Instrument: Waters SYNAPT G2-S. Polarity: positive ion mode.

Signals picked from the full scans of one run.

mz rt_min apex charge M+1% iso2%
806.719 8.84 7.3e2 - - -
762.217 8.84 7.0e2 - - -
848.769 8.84 6.3e2 1 50 -
808.737 8.84 6.2e2 1 53 -
820.734 8.84 4.7e2 - - -
829.663 8.87 1.0e3 1 50 -
549.487 8.87 8.5e2 - - -
150.112 8.87 8.4e2 - - -
822.751 8.87 7.4e2 - - -
711.208 8.87 6.0e2 - - -
831.683 8.87 5.8e2 - - -
268.263 8.87 5.3e2 - - -
523.470 8.87 5.1e2 - - -
780.708 8.87 4.7e2 - - -
813.635 8.90 7.1e2 1 59 -
796.733 8.90 6.4e2 - - -
346.220 8.90 6.1e2 - - -
801.638 8.90 6.0e2 - - -
836.768 8.90 5.6e2 - - -
521.456 8.90 5.2e2 - - -
311.195 8.94 1.1e3 - - -
827.652 8.94 5.4e2 - - -
144.101 8.97 4.0e3 1 12 -
841.667 8.97 9.1e2 1 55 -
869.700 8.97 6.2e2 1 69 -
834.751 8.97 6.2e2 - - -
213.207 8.97 6.2e2 - - -
827.708 8.97 5.1e2 - - -
685.202 9.00 1.8e3 - - -
908.259 9.00 1.8e3 1 49 -
297.179 9.00 1.5e3 - - -
269.185 9.00 7.7e2 - - -
817.660 9.00 6.9e2 1 41 -
869.692 9.00 6.7e2 1 65 -
611.181 9.00 5.8e2 - - -
816.654 9.00 5.8e2 - - -
158.164 9.00 5.5e2 - - -
834.239 9.06 2.3e3 1 65 -
855.682 9.06 6.1e2 - - -
173.128 9.06 5.3e2 - - -
135.043 9.06 5.0e2 - - -
268.261 9.06 4.8e2 - - -
501.281 9.06 4.8e2 - - -
228.228 9.06 4.7e2 - - -
281.049 9.09 1.1e3 - - -
372.308 9.09 7.2e2 - - -
288.252 9.09 5.9e2 - - -
149.023 9.09 5.4e2 - - -
194.117 9.12 5.2e3 - - -
758.221 9.12 4.7e3 - - -
760.220 9.12 2.8e3 - - -
197.128 9.12 5.0e2 - - -
844.685 9.12 4.7e2 1 77 -
684.202 9.16 2.5e3 - - -
187.143 9.16 1.0e3 - - -
857.693 9.16 6.4e2 - - -
224.127 9.16 6.2e2 - - -
89.106 9.16 5.9e2 - - -
218.185 9.19 7.8e2 - - -
343.295 9.19 6.5e2 - - -
381.078 9.22 9.9e2 - - -
202.143 9.22 8.8e2 - - -
332.206 9.28 1.9e3 - - -
283.164 9.31 1.6e3 - - -
275.207 9.31 8.9e2 - - -
268.263 9.31 5.9e2 - - -
127.122 9.31 4.9e2 - - -
710.206 9.34 7.2e2 - - -
843.686 9.34 5.8e2 - - -
818.364 9.34 5.3e2 - - -
762.226 9.34 4.8e2 - - -
240.231 9.38 1.7e3 1 23 -
611.185 9.38 7.0e2 - - -
693.180 9.38 6.3e2 - - -
118.085 9.41 1.8e3 1 13 -
686.200 9.41 1.5e3 1 56 24
487.505 9.41 1.0e3 - - -
186.057 9.41 6.1e2 - - -
242.283 9.44 9.9e2 - - -
166.107 9.44 8.5e2 - - -
272.257 9.44 6.9e2 - - -
612.183 9.44 6.2e2 - - -
982.281 9.50 7.1e2 - - -
836.239 9.50 5.8e2 - - -
355.068 9.53 9.4e2 - - -
269.149 9.53 8.1e2 - - -
283.172 9.53 7.2e2 - - -
255.133 9.63 8.4e2 - - -
162.484 9.63 6.6e2 - - -
162.461 9.63 5.4e2 - - -
162.130 9.68 6.9e3 - - -
162.446 9.68 8.1e2 - - -
162.347 9.68 5.6e2 - - -
162.411 9.71 1.2e3 - - -
162.425 9.71 8.9e2 - - -
162.182 9.71 6.5e2 - - -
162.244 9.71 6.2e2 - - -
162.405 9.71 5.7e2 - - -
162.372 9.71 5.0e2 - - -
162.258 9.71 4.9e2 - - -
162.304 9.71 4.8e2 - - -
162.314 9.71 4.8e2 - - -
162.503 9.71 4.7e2 - - -
162.112 9.75 9.3e5 1 8 1
103.038 9.75 5.3e4 1 4 1
102.090 9.75 1.3e4 1 6 -
162.454 9.75 8.9e2 - - -
323.216 9.75 6.6e2 - - -
85.027 9.78 9.2e3 1 7 -
60.080 9.78 7.7e3 1 6 -
162.418 9.78 6.6e2 - - -
162.356 9.78 6.3e2 - - -
144.101 9.81 2.6e4 1 6 -
162.475 9.81 4.9e2 - - -
58.064 9.81 4.9e2 - - -
365.105 9.90 9.6e2 - - -
252.163 9.90 5.1e2 - - -
129.138 9.93 3.7e3 - - -
269.098 9.93 7.7e2 - - -
909.258 9.93 7.1e2 - - -
213.206 9.93 6.8e2 - - -
218.185 9.93 6.8e2 - - -
710.200 9.93 5.9e2 - - -
146.164 9.96 2.4e3 - - -
84.080 9.96 1.0e3 - - -
355.067 9.96 5.5e2 - - -
275.207 10.00 5.9e2 - - -
262.165 10.00 4.9e2 - - -
217.104 10.00 4.6e2 - - -
203.222 10.03 1.2e3 - - -
424.245 10.06 1.4e3 1 32 -
751.231 10.12 1.5e3 - - -
610.183 10.12 1.1e3 - - -
102.054 10.12 8.4e2 - - -
269.099 10.12 8.4e2 - - -
261.130 10.12 5.9e2 - - -
121.039 10.15 1.1e3 - - -
162.075 10.15 8.1e2 - - -
710.207 10.15 8.0e2 - - -
305.157 10.15 5.6e2 - - -
72.080 10.18 1.0e3 - - -
203.223 10.22 1.4e3 - - -
520.332 10.22 5.9e2 - - -
241.128 10.25 1.0e3 - - -
245.161 10.30 2.6e3 2 32 -
214.252 10.30 1.3e3 - - -
686.201 10.30 1.3e3 - - -
836.232 10.30 5.9e2 - - -
252.161 10.30 5.0e2 - - -
269.097 10.34 6.9e2 - - -
752.236 10.34 6.2e2 - - -
365.105 10.37 6.7e2 - - -
133.085 10.37 6.6e2 - - -
215.222 10.40 7.5e2 - - -
381.081 10.40 6.5e2 - - -
225.206 10.52 5.1e2 - - -
258.109 10.59 3.6e3 1 8 -
110.070 10.59 8.1e2 - - -
210.123 10.59 4.7e2 - - -
150.112 10.62 1.2e3 - - -
355.069 10.62 7.1e2 - - -
240.231 10.65 2.5e3 1 20 -
252.160 10.65 4.8e2 - - -
130.158 10.65 4.7e2 - - -
611.185 10.68 7.9e2 - - -
85.027 10.68 7.8e2 - - -
835.232 10.68 6.7e2 - - -
129.138 10.77 2.6e3 - - -
112.111 10.77 2.2e3 - - -
146.164 10.77 1.9e3 - - -
227.222 10.77 9.1e2 - - -
238.153 10.80 1.2e4 2 29 -
332.205 10.80 3.1e3 - - -
416.228 10.80 9.9e2 - - -
564.356 10.80 4.7e2 - - -
258.109 10.87 4.5e3 - - -
104.106 10.87 1.3e3 - - -
139.049 10.87 8.9e2 - - -
156.076 10.87 5.9e2 - - -
348.068 10.87 5.6e2 - - -
617.047 10.87 4.8e2 - - -
269.185 10.90 8.3e2 - - -
118.085 10.96 2.9e3 - - -
685.203 10.96 1.4e3 - - -
326.378 10.96 6.8e2 - - -
752.236 10.99 7.6e2 - - -
183.193 11.06 1.1e3 - - -
275.206 11.06 5.9e2 - - -
195.120 11.06 5.4e2 - - -
187.143 11.09 8.4e2 - - -
320.292 11.09 4.9e2 - - -
72.080 11.14 8.9e2 - - -
751.234 11.18 1.4e3 - - -
348.325 11.18 6.6e2 - - -
129.138 11.21 2.8e3 - - -
272.257 11.21 1.1e3 - - -
203.222 11.21 8.4e2 - - -
611.180 11.21 7.1e2 - - -
501.281 11.21 5.1e2 - - -
141.137 11.27 5.9e2 - - -
